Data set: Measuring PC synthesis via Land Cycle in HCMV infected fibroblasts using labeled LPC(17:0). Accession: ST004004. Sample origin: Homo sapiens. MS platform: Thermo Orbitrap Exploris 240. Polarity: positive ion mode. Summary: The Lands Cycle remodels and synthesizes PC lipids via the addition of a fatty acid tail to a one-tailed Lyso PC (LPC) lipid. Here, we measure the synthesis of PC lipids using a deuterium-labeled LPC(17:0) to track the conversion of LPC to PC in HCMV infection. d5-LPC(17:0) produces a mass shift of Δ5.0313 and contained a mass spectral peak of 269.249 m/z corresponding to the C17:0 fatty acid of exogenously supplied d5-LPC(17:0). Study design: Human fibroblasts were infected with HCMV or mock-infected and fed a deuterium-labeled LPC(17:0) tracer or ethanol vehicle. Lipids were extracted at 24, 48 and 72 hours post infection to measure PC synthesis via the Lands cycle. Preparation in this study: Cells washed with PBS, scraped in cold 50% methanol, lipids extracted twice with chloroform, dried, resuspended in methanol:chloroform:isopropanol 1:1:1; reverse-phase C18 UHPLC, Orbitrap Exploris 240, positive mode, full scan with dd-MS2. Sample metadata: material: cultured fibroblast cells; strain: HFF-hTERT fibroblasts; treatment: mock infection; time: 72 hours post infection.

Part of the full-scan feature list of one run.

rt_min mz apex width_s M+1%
8.41 481.4250 1.2e6 6 29
8.43 551.5034 1.2e6 4 45
8.43 591.4957 7.7e5 5 46
8.45 828.6470 7.2e5 15 55
8.45 846.6785 5.2e5 4 52
8.45 824.6964 5.1e5 4 44
8.47 662.6079 2.7e6 5 47
8.47 758.2210 1.8e6 4 61
8.47 763.7279 6.3e5 6 51
8.47 684.5896 6.2e5 4 44
8.51 612.5560 1.2e6 5 47
8.51 789.6841 9.9e5 11 51
8.51 617.5873 6.4e5 4 36
8.51 622.5427 4.5e5 6 44
8.53 617.5113 1.2e6 6 41
8.53 577.5189 8.1e5 6 41
8.53 696.6496 7.5e5 5 49
8.54 628.6024 1.2e6 4 43
8.54 646.6130 8.8e5 4 41
8.54 822.6802 5.5e5 7 46
8.54 668.5949 4.5e5 4 47
8.57 801.6837 3.0e6 12 52
8.58 823.6656 4.6e5 14 54
8.61 834.6786 1.3e6 4 57
8.61 812.6966 1.2e6 4 56
8.62 827.6992 2.6e6 12 55
8.62 638.5716 5.5e5 7 44
8.64 605.5114 7.8e5 4 37
8.64 616.6024 7.1e5 5 36
8.64 600.5561 6.2e5 4 41
8.65 698.2545 6.9e5 4 60
8.65 565.5189 5.0e5 5 44
8.65 634.6131 4.7e5 5 40
8.67 593.5979 1.4e6 4 38
8.73 548.5038 5.6e5 4 40
8.75 631.5270 7.1e5 5 41
8.75 631.6030 4.5e5 5 34
8.76 803.6999 9.3e5 12 48
8.76 626.5716 7.0e5 5 47
8.76 591.5346 4.8e5 5 39
8.82 604.6026 1.9e6 4 44
8.82 622.6131 1.1e6 4 40
8.82 644.5948 7.7e5 4 42
8.82 636.6287 5.5e5 4 47
8.83 815.6993 5.4e6 13 52
8.83 829.7152 1.2e6 25 55
8.83 837.6809 8.4e5 13 48
8.83 426.3658 5.4e5 7 16
8.83 826.7123 5.3e5 4 46
8.83 848.6940 4.6e5 5 64
8.84 642.5663 1.4e7 6 43
8.84 726.6601 7.8e6 6 48
8.84 647.5217 4.5e6 5 41
8.84 453.3938 2.6e6 5 31
8.84 712.6445 1.5e6 6 43
8.84 684.6132 1.1e6 6 48
8.84 663.4957 6.3e5 5 37
8.86 481.4250 1.9e6 5 35
8.86 832.2395 1.1e6 4 66
8.87 630.6180 6.8e6 4 46
8.87 648.6285 5.2e6 4 48
8.87 670.6106 3.1e6 4 47
8.87 749.7486 1.0e6 4 65
8.87 841.7145 8.5e5 11 48
8.90 614.5715 2.3e6 5 41
8.91 579.5345 7.4e6 4 41
8.91 619.5268 4.7e6 4 40
8.91 698.6651 2.8e6 4 50
8.98 624.6288 7.3e5 4 49
9.01 670.5978 4.4e6 7 42
9.01 754.6912 2.4e6 7 50
9.01 675.5529 1.2e6 6 48
9.02 817.7162 6.6e5 12 60
9.03 650.6444 1.6e6 4 48
9.03 772.2730 7.1e5 4 73
9.05 618.6181 1.3e6 4 41
9.05 636.6287 8.3e5 4 46
9.05 658.6107 6.4e5 4 41
9.09 644.6337 8.1e5 4 42
9.09 662.6444 6.6e5 4 48
9.19 906.2580 5.6e5 4 89
9.20 638.6445 7.9e5 4 47
9.25 664.6601 7.3e5 4 45
9.28 632.6336 4.5e6 4 47
9.28 650.6443 3.5e6 4 47
9.28 672.6262 2.3e6 4 46
9.28 751.7643 9.3e5 4 55
9.34 670.5976 8.9e6 6 43
9.34 754.6910 4.9e6 6 50
9.34 675.5527 2.4e6 5 44
9.34 481.4250 9.1e5 6 33
9.35 740.6757 9.8e5 6 46
9.35 509.4563 8.2e5 5 32
9.35 712.6445 6.8e5 6 43
9.38 607.5655 1.8e7 4 41
9.38 647.5579 1.1e7 4 42
9.38 642.6027 6.5e6 4 45
9.38 726.6963 6.4e6 4 53
9.38 341.3049 1.6e6 4 23
9.38 712.6807 1.1e6 4 44
9.38 663.5320 9.2e5 5 52
9.38 1272.1276 7.9e5 3 79
9.38 684.6493 7.8e5 4 47
9.43 652.6600 9.5e5 5 46
9.50 646.6495 4.6e5 4 46
9.50 980.2770 4.6e5 4 89
9.57 698.6288 2.9e6 6 49
9.57 782.7225 1.7e6 5 56
9.57 703.5843 8.0e5 5 46
9.61 647.4585 3.2e6 5 47
9.82 698.6287 5.9e6 5 44
9.82 782.7224 3.9e6 5 54
9.82 703.5841 1.5e6 5 49
9.82 768.7068 7.8e5 5 52
9.82 740.6758 5.7e5 5 49
9.82 1054.2957 5.4e5 4 102
9.90 647.4584 6.8e6 5 48
10.10 810.7537 7.7e5 5 59
10.10 727.6636 7.0e5 7 25
10.13 1128.3147 5.7e5 3 106
10.28 726.6601 2.7e6 5 48
10.28 810.7537 1.7e6 5 55
10.28 731.6155 7.2e5 5 45
10.43 1203.3343 6.3e5 3 100
10.43 1202.3337 4.9e5 5 -
10.61 838.7847 4.5e5 4 53
10.72 1277.3540 5.6e5 4 98
10.75 754.6911 1.2e6 7 53
10.75 838.7847 8.2e5 5 56
10.99 1351.3730 5.7e5 4 95
11.17 978.8472 1.4e6 6 63
11.19 894.7531 2.5e6 6 61
11.19 899.7084 6.2e5 6 62
11.20 782.7225 5.8e5 8 51
11.23 880.7164 1.9e6 4 71
11.23 964.8107 1.2e6 4 77
11.23 806.7223 4.8e5 10 64
11.34 794.7223 5.9e5 7 64
11.38 832.7378 8.1e5 13 58
11.38 844.7375 5.8e5 14 56
11.39 954.8474 6.8e5 7 65
11.41 870.7531 1.4e6 9 54
11.45 904.8313 9.8e5 10 63
11.46 901.7240 2.2e6 6 60
11.47 896.7687 8.8e6 6 64
11.47 980.8628 4.4e6 6 67
11.47 820.7378 1.5e6 9 59
11.47 966.8471 9.2e5 6 73
11.47 938.8153 6.4e5 6 64
11.47 917.6979 5.2e5 6 69
11.54 858.7531 1.3e6 12 64
11.56 846.7532 3.0e6 12 59
11.56 930.8469 2.0e6 10 64
11.56 808.7379 8.9e5 7 59
11.56 892.8316 7.0e5 7 74
11.56 916.8314 6.7e5 22 56
11.56 851.7846 5.2e5 12 -
11.61 851.7085 7.4e5 12 63
11.68 872.7687 8.5e6 7 59
11.68 956.8628 4.5e6 7 66
11.68 877.7240 2.2e6 7 61
11.68 942.8473 1.1e6 13 68
11.68 796.7379 7.5e5 5 48
11.68 839.7846 5.6e5 9 58
11.68 914.8156 5.4e5 7 62
11.68 880.8313 4.8e5 5 81
11.69 834.7535 2.8e6 9 60
11.69 918.8469 1.6e6 8 75
11.69 839.7084 7.0e5 8 58
11.69 893.6978 5.1e5 7 60
11.71 884.7686 9.1e5 11 64
11.72 798.7112 1.7e6 4 62
11.73 714.6177 2.3e6 4 58
11.73 719.5730 1.4e6 4 47
11.78 898.7843 1.1e7 7 64
11.78 982.8784 5.2e6 7 71
11.78 822.7534 3.0e6 6 54
11.78 903.7396 2.9e6 7 60
11.78 906.8468 1.8e6 7 71
11.78 827.7089 7.2e5 6 58
11.78 940.8317 6.5e5 9 78
11.78 919.7134 6.1e5 7 69
11.79 860.7687 6.4e6 11 65
11.79 865.7240 1.5e6 11 65
11.79 968.8627 1.4e6 9 74
11.79 902.8157 4.5e5 12 -
11.80 944.8629 3.2e6 10 78
11.80 645.5577 1.1e6 5 50
11.80 640.6022 4.7e5 5 41
11.82 865.8002 1.4e6 11 57
11.82 369.3515 1.2e6 7 26
11.82 949.8941 7.2e5 12 67
11.82 724.6959 5.6e5 4 43
11.83 774.7113 6.0e5 5 56
11.83 695.5730 5.3e5 5 50
11.84 690.6178 6.2e5 4 56
11.89 853.7241 2.4e6 8 58
11.89 869.6979 4.9e5 7 55
11.89 922.7843 4.8e5 6 71
11.90 848.7688 9.5e6 8 63
11.90 932.8625 5.0e6 8 71
11.90 853.8001 1.8e6 9 59
11.90 937.8938 1.0e6 9 62
11.90 810.7535 7.7e5 5 53
11.90 890.8157 6.6e5 8 -
11.90 891.8168 6.5e5 16 -
11.90 858.7553 4.6e5 8 56
11.91 716.6333 6.3e5 4 51
11.94 886.7843 1.8e6 16 66
11.94 666.6180 1.0e6 4 47
11.94 750.7113 7.8e5 4 51
11.95 671.5733 9.5e5 4 54
11.97 841.8001 6.4e5 7 58
12.00 874.7844 1.5e7 9 64
12.00 958.8785 7.6e6 9 70
12.00 879.7397 3.7e6 9 65
12.00 836.7688 3.1e6 7 62
12.00 879.8157 1.8e6 11 61
12.00 920.8626 1.6e6 7 76
12.00 895.7136 9.8e5 7 52
12.00 963.9098 8.6e5 11 67
12.00 916.8314 8.1e5 8 81
12.00 841.7241 7.3e5 7 57
12.05 924.7997 4.7e5 7 71
12.08 867.8157 4.3e6 8 62
12.08 905.7553 2.5e6 7 69
12.08 970.8784 1.7e6 9 78
12.08 942.8473 8.4e5 7 69
12.08 921.7292 6.1e5 7 59
12.08 937.8920 5.3e5 16 -
12.09 862.7844 1.4e7 7 65
12.09 900.7999 1.3e7 7 62
12.09 984.8940 6.4e6 7 68
12.09 951.9098 2.5e6 7 59
12.09 868.7434 1.8e6 9 -
12.12 824.7691 2.3e6 5 58
12.12 829.7245 5.2e5 5 60
12.13 946.8785 7.6e6 7 72
12.13 867.7398 2.9e6 9 -
12.13 908.8625 1.3e6 5 89
12.13 912.7998 1.1e6 9 73
12.13 904.8313 9.9e5 7 -
12.13 905.8334 9.3e5 8 36
12.13 869.7467 7.2e5 8 32
12.13 883.7137 5.6e5 10 68
12.15 996.8939 4.9e5 8 80
12.19 972.8941 3.2e6 10 78
12.19 855.8157 1.9e6 7 58
12.19 893.7554 1.4e6 8 73
12.19 939.9096 9.2e5 7 78
12.20 850.7845 1.2e7 7 65
12.20 934.8781 6.8e6 7 68
12.20 888.7999 6.2e6 9 67
12.20 855.7399 2.6e6 7 60
12.20 893.8317 1.8e6 10 54
12.20 920.8630 1.3e6 7 75
12.20 892.8314 8.6e5 7 -
12.20 977.9254 8.0e5 9 64
12.20 871.7136 5.2e5 7 55
12.21 647.5733 1.8e6 4 48
12.21 726.7116 5.7e5 4 46
12.27 965.9253 2.4e6 7 68
12.27 926.8155 8.1e5 12 -
12.28 881.8312 4.9e6 7 58
12.28 881.7554 4.9e6 7 64
12.28 897.7292 9.5e5 7 73
12.28 886.7865 9.5e5 8 69
12.30 876.8000 2.4e7 7 64
12.30 960.8941 1.1e7 7 68
12.30 918.8468 1.4e6 7 76
12.31 369.3515 4.7e6 5 28
12.31 673.5886 4.3e6 5 54
12.31 668.6336 3.3e6 5 53
12.31 752.7269 2.5e6 5 54
12.31 1324.1895 6.7e5 4 120
12.31 689.5625 4.5e5 5 60
12.32 838.7845 2.0e6 5 62
12.32 922.8781 1.2e6 5 81
12.32 927.8195 6.4e5 13 -
12.36 914.8154 9.8e5 14 73
12.36 998.9096 5.1e5 12 66
12.38 902.8156 1.4e7 7 67
12.38 986.9097 6.5e6 7 78
12.38 923.7448 7.6e5 7 60
12.39 907.7709 3.2e6 7 65
12.39 944.8629 9.7e5 7 64
12.41 869.8313 3.5e6 5 56
12.41 953.9253 1.8e6 5 66
12.41 907.8477 1.1e6 7 53
12.41 991.9412 4.8e5 7 63
12.42 864.8001 1.1e7 6 68
12.42 948.8942 5.6e6 6 77
12.42 869.7554 2.6e6 6 65
12.42 934.8783 1.3e6 7 79
12.42 906.8468 8.0e5 6 -
12.42 885.7293 4.5e5 7 66
12.47 979.9410 1.1e6 7 64
12.49 895.8471 2.2e6 7 59
12.49 209.1172 5.4e5 81 -
12.51 890.8157 6.4e6 7 71
12.51 974.9098 3.5e6 7 82
12.51 895.7712 1.7e6 7 75
12.53 857.8315 5.3e5 5 57
12.54 852.8003 5.4e6 5 64
12.54 936.8939 4.0e6 5 73
12.54 857.7556 1.2e6 5 61
12.54 928.8313 9.3e5 12 67
12.54 922.8792 7.5e5 4 77
12.54 1012.9254 5.1e5 12 -
12.54 894.8472 5.1e5 5 -
12.54 933.8650 5.0e5 10 -
12.58 1013.9289 4.6e5 12 -
12.61 883.8470 2.1e6 5 60
12.61 916.8312 1.2e6 8 69
12.61 1000.9254 6.4e5 8 79
12.61 888.8022 5.4e5 6 62
12.62 878.8158 1.1e7 5 65
12.62 962.9098 7.2e6 5 73
12.62 883.7711 2.7e6 5 64
12.62 948.8943 1.5e6 5 69
12.62 967.9411 1.4e6 5 66
12.62 920.8626 8.8e5 5 84
12.62 899.7450 5.4e5 6 57
12.69 988.9255 3.7e6 7 72
12.69 946.8788 5.7e5 7 71
12.69 993.9569 4.6e5 6 73
12.71 904.8314 5.3e6 7 66
12.71 909.7868 1.3e6 7 67
12.71 909.8630 6.8e5 7 59
12.71 675.6045 5.7e5 4 50
12.72 369.3515 4.8e5 7 29
12.72 848.8053 4.7e5 10 65
12.73 871.8472 5.0e5 5 62
12.75 866.8158 3.6e6 5 63
12.75 950.9099 2.4e6 5 73
12.75 871.7712 8.1e5 5 -
12.78 1014.9411 5.3e5 8 81
12.79 930.8469 1.0e6 9 63
12.82 836.8053 5.3e5 7 55
12.83 892.8314 1.9e6 5 68
12.83 976.9255 1.3e6 5 74
12.84 920.8989 4.7e5 8 68
12.91 918.8471 6.5e5 8 69
12.94 956.8630 4.7e5 12 65
12.95 880.8317 1.8e6 5 64
12.95 964.9257 1.2e6 5 70
13.02 850.8210 6.1e5 7 58
13.04 906.8471 1.4e6 6 71
13.04 990.9412 1.0e6 5 75
13.04 934.9145 5.5e5 7 68
13.12 932.8626 7.1e5 7 62
13.12 1016.9568 4.7e5 7 65
13.35 908.8628 8.0e5 5 62
13.35 992.9568 5.8e5 5 71
13.52 209.1172 5.8e5 90 -
14.27 209.1172 5.8e5 23 -
16.17 358.2013 1.2e6 730 -
16.17 209.1172 7.7e5 103 -
16.17 656.5820 4.5e5 350 38
16.70 209.1172 6.8e5 8 -
16.74 423.2142 6.3e5 552 -
17.39 489.2247 7.9e5 477 -
17.41 441.2247 1.4e6 521 -
17.42 381.1672 6.4e5 498 26
17.44 478.3163 5.9e5 538 -
17.45 400.1811 5.4e5 456 -
17.49 484.2691 5.9e5 651 -
17.56 399.1778 2.3e6 493 -
17.94 394.2225 1.4e6 614 -
17.94 376.2118 1.1e6 652 -
18.05 492.4046 2.3e6 653 -
18.09 436.2693 9.0e5 618 -
18.29 478.3890 5.1e5 521 -
18.38 209.1172 8.1e5 106 -
18.67 418.2588 5.6e5 678 -
18.68 209.1172 7.5e5 21 -
19.07 209.1172 7.5e5 12 -
19.33 209.1172 7.2e5 26 -
19.60 209.1172 7.2e5 73 -
19.97 493.4080 7.5e5 627 -
20.99 209.1172 6.8e5 16 -
21.29 209.1172 7.3e5 51 -
21.60 413.2662 9.6e5 852 -
26.57 358.2012 6.2e5 85 25
26.99 256.2633 1.4e7 21 17
27.02 278.2453 4.7e5 20 -
27.22 306.2766 4.9e5 15 19
27.24 284.2946 1.4e7 16 20
27.48 391.2843 8.7e6 12 25
27.48 492.4046 6.3e6 12 32
27.48 413.2662 4.2e6 14 25
27.48 478.3890 1.2e6 12 29
27.48 450.3577 6.8e5 12 29
27.48 279.1590 5.8e5 14 17
27.54 399.1778 4.9e5 75 25
27.57 338.3417 3.4e6 9 22
27.78 502.4103 5.2e5 11 31
